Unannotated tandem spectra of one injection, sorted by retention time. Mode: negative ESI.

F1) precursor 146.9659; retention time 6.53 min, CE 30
{"mass": [61.9883], "ab": [100]}

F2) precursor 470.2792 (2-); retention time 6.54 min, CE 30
{"mass": [82.9542, 87.4353, 137.4801, 159.5296, 286.2273, 292.8924, 294.4832, 299.8998, 319.0872, 339.1611, 370.8672, 371.8693, 372.8644, 390.2601, 408.2782, 408.8145, 434.8070, 505.4301, 520.9814, 688.6572], "ab": [26, 19, 19, 19, 21, 25, 20, 23, 20, 20, 100, 26, 26, 24, 42, 26, 32, 22, 24, 23]}

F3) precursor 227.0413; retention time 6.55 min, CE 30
{"mass": [59.0138, 60.0172, 167.0201], "ab": [100, 3, 3]}

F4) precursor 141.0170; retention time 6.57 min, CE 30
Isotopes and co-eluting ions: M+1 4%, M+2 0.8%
{"mass": [59.0138, 60.0171], "ab": [100, 3]}

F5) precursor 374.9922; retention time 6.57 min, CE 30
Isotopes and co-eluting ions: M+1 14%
{"mass": [59.0138, 61.9883, 174.9923, 217.0028, 218.0067, 226.9864, 274.8810, 292.8903, 314.8733, 374.9922], "ab": [31, 14, 18, 100, 8, 3, 5, 4, 8, 4]}

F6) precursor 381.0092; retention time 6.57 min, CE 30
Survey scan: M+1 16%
{"mass": [59.0137, 61.9883, 174.9925, 217.0029, 218.0061, 283.2643, 284.2672, 297.1530], "ab": [16, 38, 12, 100, 8, 12, 4, 2]}

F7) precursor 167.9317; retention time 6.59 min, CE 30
{"mass": [61.9883, 76.9700, 82.9541, 84.9512, 94.9804, 125.0972, 149.0094, 150.9884, 166.0508, 167.9319], "ab": [72, 6, 100, 11, 2, 5, 5, 2, 2, 3]}

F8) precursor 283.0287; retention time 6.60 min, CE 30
{"mass": [59.0138, 157.0353, 159.0146, 174.9927, 201.0254, 202.0273, 202.9869, 203.0228, 217.0026, 281.2488], "ab": [50, 4, 3, 5, 100, 17, 11, 4, 7, 20]}

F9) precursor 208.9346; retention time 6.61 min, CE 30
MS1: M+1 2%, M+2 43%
{"mass": [59.0136, 61.9883, 96.9600, 124.9913, 127.0008, 154.9474, 167.0201, 172.9579, 207.0113], "ab": [5, 12, 11, 100, 3, 5, 5, 6, 4]}

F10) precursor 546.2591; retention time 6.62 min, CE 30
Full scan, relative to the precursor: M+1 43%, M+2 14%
{"mass": [59.0138, 61.9883, 141.0170, 154.9474], "ab": [4, 100, 3, 3]}

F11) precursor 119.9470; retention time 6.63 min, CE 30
{"mass": [59.0138, 61.9883, 93.0345, 119.9469], "ab": [23, 100, 8, 3]}

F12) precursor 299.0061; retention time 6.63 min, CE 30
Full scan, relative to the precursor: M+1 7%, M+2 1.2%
{"mass": [59.0138, 174.9923, 217.0028, 218.0062, 297.1536, 297.2429], "ab": [53, 24, 100, 7, 4, 3]}

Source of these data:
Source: Homo sapiens
Mass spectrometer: Thermo Q Exactive Orbitrap
Material: blood serum
Clinical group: healthy control
Run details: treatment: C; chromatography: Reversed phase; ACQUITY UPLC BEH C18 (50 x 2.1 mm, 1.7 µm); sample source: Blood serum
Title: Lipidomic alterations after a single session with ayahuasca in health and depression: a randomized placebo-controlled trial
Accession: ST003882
